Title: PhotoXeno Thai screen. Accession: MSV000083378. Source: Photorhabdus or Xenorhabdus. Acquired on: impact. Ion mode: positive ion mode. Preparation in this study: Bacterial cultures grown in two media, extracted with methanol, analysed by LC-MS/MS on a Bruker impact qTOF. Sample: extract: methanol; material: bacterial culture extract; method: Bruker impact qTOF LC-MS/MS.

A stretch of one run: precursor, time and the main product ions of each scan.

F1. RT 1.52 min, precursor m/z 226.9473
Product m/z	norm. int.
106.063	0.07
108.985	0.20
109.073	0.09
121.027	0.17
121.076	0.18
122.084	0.07
128.107	0.07
137.925	0.07
138.055	0.19
139.062	0.09
141.831	0.06
146.115	0.17
157.082	0.14
158.964	1.00
158.990	0.06
165.152	0.05
167.120	0.07
167.801	0.08
169.095	0.04
172.113	0.11
173.113	0.09
179.116	0.08
183.083	0.08
224.205	0.09

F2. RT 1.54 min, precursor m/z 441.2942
Product m/z	norm. int.
96.043	0.02
102.126	0.07
144.080	0.03
144.985	0.03
158.019	0.02
158.963	0.05
163.038	0.03
164.922	0.02
175.034	0.84
176.035	0.02
193.042	0.03
195.007	0.03
204.060	0.05
211.094	0.04
226.952	0.03
236.031	0.05
246.088	0.02
268.052	0.03
294.037	0.03
311.010	0.03
312.042	0.07
314.991	0.03
315.158	0.08
316.161	0.05
332.097	0.02
398.184	0.03
423.120	0.05
441.297	1.00

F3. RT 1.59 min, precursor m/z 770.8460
Product m/z	norm. int.
163.035	0.05
175.034	1.00
176.039	0.10
204.061	0.09
207.063	0.06
272.135	0.04
294.071	0.06
311.011	0.08
316.962	0.04
327.079	0.25
356.107	0.08
395.065	0.16
411.116	0.07
423.119	0.05
435.196	0.04
464.094	0.05
467.126	0.21
469.008	0.04
479.122	0.57
480.126	0.20
480.158	0.04
489.082	0.05
508.150	0.11
508.183	0.06
610.165	0.04
631.166	0.06
640.114	0.05
641.127	0.08

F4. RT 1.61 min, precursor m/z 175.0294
Product m/z	norm. int.
95.059	0.43
96.063	0.04
101.001	0.05
109.075	0.16
110.083	0.88
111.087	0.07
123.091	1.00
124.096	0.14
171.095	0.16

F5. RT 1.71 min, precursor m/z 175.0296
Product m/z	norm. int.
95.059	0.45
96.064	0.04
97.075	0.02
101.003	0.08
109.074	0.15
110.083	0.94
111.086	0.13
115.054	0.05
117.068	0.03
123.090	1.00
124.094	0.17
128.062	0.04
142.069	0.02
155.059	0.03
171.096	0.15

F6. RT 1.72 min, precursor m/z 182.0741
Product m/z	norm. int.
96.051	0.12
97.073	0.17
97.968	0.26
101.001	1.00
102.997	0.13
105.054	0.20
108.052	0.11
109.075	0.18
110.071	0.12
111.053	0.11
115.053	0.18
116.996	0.13
118.064	0.18
121.074	0.35
122.026	0.12
122.083	0.21
123.059	0.12
123.095	0.17
124.076	0.19
133.075	0.28
135.092	0.12
136.073	0.12
137.070	0.13
149.107	0.26
150.082	0.12
152.060	0.12
166.964	0.12
178.059	0.13

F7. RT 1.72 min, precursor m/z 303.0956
Product m/z	norm. int.
96.044	0.21
100.933	0.24
101.921	0.21
102.929	1.00
105.069	0.21
110.060	0.24
111.069	0.19
116.071	0.32
119.931	0.33
120.940	0.41
128.033	0.21
130.065	0.24
130.935	0.39
130.960	0.51
134.955	0.46
136.061	0.50
137.064	0.35
138.948	0.19
142.032	0.20
154.066	0.22
168.078	0.26
170.097	0.20
175.036	0.35
176.965	0.67
186.093	0.28
195.090	0.65
202.956	0.24
285.089	0.32

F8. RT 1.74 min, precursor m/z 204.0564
Product m/z	norm. int.
95.059	0.50
95.071	0.33
96.936	0.28
103.053	0.44
106.065	0.30
107.058	0.29
108.989	0.37
110.095	0.27
112.074	0.37
114.036	0.31
115.053	0.30
117.056	0.58
118.066	0.58
124.073	0.43
127.051	0.24
128.060	0.61
130.065	0.48
132.078	0.27
135.027	0.25
142.068	0.25
144.079	0.25
145.077	0.29
146.061	1.00
155.061	0.53
156.084	0.58
158.978	0.24
190.078	0.43
202.077	0.62

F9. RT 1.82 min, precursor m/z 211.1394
Product m/z	norm. int.
95.059	0.19
98.059	0.09
102.928	0.05
109.076	0.17
110.083	0.29
114.090	0.09
117.055	0.04
121.075	0.24
122.059	0.04
122.082	0.09
123.091	0.23
124.098	0.05
135.091	0.09
136.099	0.31
137.105	0.04
138.127	0.06
144.078	0.04
149.106	0.04
151.122	1.00
152.125	0.11
154.073	0.07
163.086	0.09
165.102	0.04
167.117	0.08
169.080	0.04
183.149	0.07
193.133	0.18
211.143	0.12

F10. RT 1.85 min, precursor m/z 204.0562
Product m/z	norm. int.
97.064	0.10
103.054	0.25
112.074	0.11
115.054	0.38
117.056	0.18
117.069	0.30
118.064	1.00
120.079	0.17
124.075	0.21
127.054	0.17
128.061	0.18
130.064	0.31
131.048	0.14
132.079	0.43
134.059	0.12
135.091	0.11
136.077	0.11
142.064	0.15
143.072	0.43
144.079	0.26
146.060	0.74
155.061	0.27
156.081	0.14
160.085	0.14
178.079	0.11
189.070	0.31
190.077	0.19
202.080	0.23

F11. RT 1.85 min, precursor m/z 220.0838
Product m/z	norm. int.
95.048	0.19
101.002	0.03
102.928	0.04
103.054	0.03
105.032	0.03
107.049	0.05
115.053	0.04
117.058	0.02
118.063	0.06
119.048	0.45
120.079	0.04
123.043	0.29
136.075	1.00
146.060	0.02
147.043	0.06
147.091	0.04
154.090	0.04
159.044	0.02
165.056	0.12
189.069	0.07
191.086	0.24
192.091	0.10
193.096	0.03

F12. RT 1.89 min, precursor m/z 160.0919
Product m/z	norm. int.
95.016	0.08
95.059	0.15
95.072	0.08
97.963	0.09
103.053	0.23
106.047	0.07
114.090	0.21
115.006	0.08
115.055	0.14
116.048	0.22
117.056	0.16
118.086	1.00
121.074	0.12
122.105	0.08
127.053	0.07
128.063	0.16
128.082	0.09
131.977	0.09
132.077	0.08
133.073	0.10
134.087	0.08
135.089	0.09
137.074	0.14
142.059	0.08
143.073	0.12
144.079	0.27
146.092	0.10
152.126	0.09

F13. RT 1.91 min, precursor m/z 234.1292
Product m/z	norm. int.
95.058	0.13
97.064	0.08
98.022	1.00
99.080	0.27
100.038	0.10
107.047	0.11
109.064	0.86
110.066	0.13
110.096	0.21
114.090	0.94
115.053	0.07
116.034	0.11
117.055	0.11
118.086	0.71
126.091	0.17
127.075	0.12
128.048	0.12
130.065	0.13
138.091	0.61
146.060	0.23
156.101	0.15
160.095	0.13
198.112	0.20
202.077	0.11
212.118	0.17
213.119	0.10
216.123	0.10
220.088	0.09

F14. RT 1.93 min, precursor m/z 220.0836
Product m/z	norm. int.
95.047	0.16
97.990	0.08
101.060	0.07
102.929	0.12
115.054	0.09
118.066	0.10
119.048	0.26
120.080	0.22
122.058	0.08
123.044	0.34
123.090	0.08
128.050	0.08
130.064	0.09
131.058	0.10
133.076	0.10
135.091	0.09
136.075	0.97
145.076	0.15
146.083	0.14
147.091	0.27
149.107	0.10
158.060	0.11
161.105	0.08
165.069	0.12
182.078	0.08
190.077	0.12
191.085	1.00
192.091	0.16

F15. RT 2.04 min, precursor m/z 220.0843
Product m/z	norm. int.
95.060	0.04
100.038	0.06
101.021	0.09
101.058	0.10
102.929	0.07
103.054	0.07
106.064	0.05
110.094	0.05
111.045	0.05
115.054	0.10
119.064	0.06
128.064	0.05
130.064	0.07
133.074	0.07
134.955	0.05
136.076	0.17
136.097	0.05
137.068	0.05
142.062	0.05
146.056	0.06
156.076	0.07
159.013	0.04
165.070	0.15
189.072	0.19
190.076	0.13
191.085	1.00
192.092	0.30
202.077	0.04

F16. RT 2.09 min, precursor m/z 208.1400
Product m/z	norm. int.
95.059	0.07
121.076	0.10
122.083	0.06
123.092	0.09
133.075	0.03
135.091	0.09
136.099	0.48
137.069	0.03
137.103	0.03
151.122	1.00
152.126	0.09
161.071	0.03
163.087	0.02
165.102	0.18
165.138	0.05
193.134	0.15
194.137	0.02

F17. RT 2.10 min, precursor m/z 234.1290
Product m/z	norm. int.
98.023	0.72
98.097	0.09
99.043	0.07
99.081	0.17
103.054	0.07
109.063	1.00
110.094	0.13
116.033	0.12
118.063	0.07
118.972	0.11
126.090	0.25
127.073	0.13
128.063	0.07
130.066	0.11
131.046	0.10
138.090	0.67
146.060	0.23
146.096	0.08
151.122	0.15
155.062	0.08
190.079	0.07
191.085	0.15
198.113	0.25
202.079	0.19
203.082	0.10
215.118	0.14
219.080	0.08
220.089	0.11

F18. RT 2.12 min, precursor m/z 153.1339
Product m/z	norm. int.
96.067	0.03
97.075	0.09
109.075	0.03
123.091	1.00
124.098	0.30
125.102	0.03
153.138	0.17

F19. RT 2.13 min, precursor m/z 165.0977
Product m/z	norm. int.
95.063	0.03
103.030	0.04
103.054	0.03
105.033	0.04
105.071	0.03
106.052	0.03
107.059	0.26
108.066	0.39
109.076	0.09
110.029	0.04
110.058	0.03
116.049	0.04
120.081	0.07
121.075	1.00
122.059	0.66
122.082	0.75
123.004	0.04
123.068	0.03
123.089	0.18
137.070	0.38
137.106	0.07
139.088	0.03
144.080	0.04
149.070	0.05
149.108	0.04
150.079	0.07
150.115	0.07
152.965	0.04

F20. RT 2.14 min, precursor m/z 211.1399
Product m/z	norm. int.
95.059	0.05
98.059	0.06
109.074	0.07
114.090	0.02
120.081	0.03
121.075	0.07
122.083	0.06
123.091	0.07
133.075	0.04
135.092	0.06
136.099	0.25
137.070	0.17
137.106	0.07
150.079	0.07
151.122	0.68
152.126	0.08
154.073	0.05
161.071	0.05
163.086	0.04
164.092	0.04
165.102	1.00
165.138	0.02
166.106	0.12
193.135	0.06
211.143	0.08

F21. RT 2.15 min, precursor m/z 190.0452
Product m/z	norm. int.
105.067	0.02
116.049	0.70
117.052	0.06
129.041	0.03
130.085	0.02
143.074	0.02
144.044	1.00
145.047	0.11
162.055	0.34
163.058	0.06
163.084	0.02
164.105	0.02

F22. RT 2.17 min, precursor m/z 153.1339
Product m/z	norm. int.
97.075	0.09
109.075	0.05
123.091	1.00
124.098	0.29
125.101	0.03

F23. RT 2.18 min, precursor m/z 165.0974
Product m/z	norm. int.
95.071	0.06
97.075	0.04
104.050	0.05
106.050	0.09
107.059	0.28
108.067	0.36
109.070	0.15
116.047	0.08
116.061	0.03
117.057	0.03
120.081	0.05
121.039	0.04
121.075	1.00
122.059	0.49
122.083	0.50
123.062	0.06
123.088	0.09
124.075	0.05
135.089	0.05
137.071	0.30
137.106	0.08
138.074	0.06
144.080	0.04
149.069	0.04
149.106	0.04
150.078	0.14
150.114	0.09
163.129	0.05

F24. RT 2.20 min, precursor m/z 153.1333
Product m/z	norm. int.
96.067	0.02
97.075	0.08
109.076	0.02
123.091	1.00
124.098	0.34
125.101	0.04
128.060	0.02

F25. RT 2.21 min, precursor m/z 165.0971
Product m/z	norm. int.
95.064	0.07
95.083	0.04
96.042	0.06
103.055	0.05
106.063	0.05
107.058	0.25
108.053	0.04
108.067	0.27
109.075	0.11
120.067	0.09
121.075	1.00
121.096	0.04
122.059	0.74
122.082	0.42
123.089	0.07
125.021	0.05
130.064	0.05
133.051	0.04
133.075	0.05
135.089	0.05
137.070	0.22
137.107	0.09
138.077	0.05
138.109	0.05
149.070	0.08
150.078	0.22
150.112	0.06
162.053	0.05

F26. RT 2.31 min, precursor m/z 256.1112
Product m/z	norm. int.
95.059	0.46
96.080	0.25
97.065	0.19
100.075	0.18
102.928	0.32
112.036	0.23
115.054	0.23
119.072	0.43
120.943	0.18
121.076	0.35
122.059	0.44
124.038	0.19
124.076	0.34
128.067	0.22
132.103	0.18
134.954	0.36
135.089	0.20
135.955	0.17
156.101	0.35
164.106	0.23
167.070	0.25
170.060	0.21
173.028	0.26
181.096	0.19
210.057	0.18
242.062	0.19
254.116	0.20
256.115	1.00

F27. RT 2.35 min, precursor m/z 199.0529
Product m/z	norm. int.
95.059	0.16
96.043	0.12
98.057	0.23
100.075	0.24
107.059	0.27
108.079	0.15
110.083	0.15
112.025	0.11
116.978	0.15
121.076	0.90
122.060	0.12
122.085	0.27
123.067	0.11
123.091	1.00
124.112	0.30
132.100	0.15
138.078	0.13
138.093	0.12
149.106	0.20
149.131	0.11
153.066	0.11
153.104	0.15
154.074	0.50
155.027	0.11
156.102	0.51
161.110	0.17
169.131	0.25
197.130	0.22

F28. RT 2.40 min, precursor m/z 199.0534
Product m/z	norm. int.
98.059	0.47
100.075	0.16
107.060	0.28
108.043	0.19
109.063	0.12
115.054	0.12
117.058	0.28
118.063	0.29
121.075	0.83
122.083	0.62
123.090	1.00
124.094	0.15
124.111	0.46
128.063	0.15
129.069	0.15
130.068	0.16
135.090	0.31
136.101	0.21
137.070	0.17
141.138	0.24
143.073	0.12
146.082	0.25
150.117	0.18
154.073	0.36
156.081	0.13
156.101	0.42
169.133	0.19
197.129	0.74

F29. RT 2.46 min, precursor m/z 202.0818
Product m/z	norm. int.
103.052	0.07
104.049	0.08
106.062	0.10
115.053	0.30
116.060	0.09
117.056	1.00
118.064	0.65
121.075	0.32
122.084	0.16
123.091	0.50
124.094	0.09
127.053	0.11
128.047	0.09
128.061	0.45
129.069	0.45
130.064	0.47
139.087	0.09
142.041	0.11
142.064	0.11
143.073	0.28
146.059	0.08
155.061	0.21
156.080	0.44
156.101	0.22
157.086	0.14
178.076	0.11
190.077	0.20
202.079	0.14

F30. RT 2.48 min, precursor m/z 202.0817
Product m/z	norm. int.
106.065	0.08
109.075	0.07
117.056	1.00
118.064	0.76
121.074	0.41
123.089	0.32
124.095	0.07
127.054	0.17
128.060	0.33
129.069	0.62
130.065	0.43
131.069	0.10
132.045	0.08
132.080	0.16
138.089	0.08
142.065	0.11
143.072	0.28
144.079	0.08
146.060	0.27
153.102	0.07
154.064	0.12
155.059	0.20
156.080	0.69
156.101	0.29
157.087	0.24
158.097	0.18
190.079	0.09
202.080	0.20
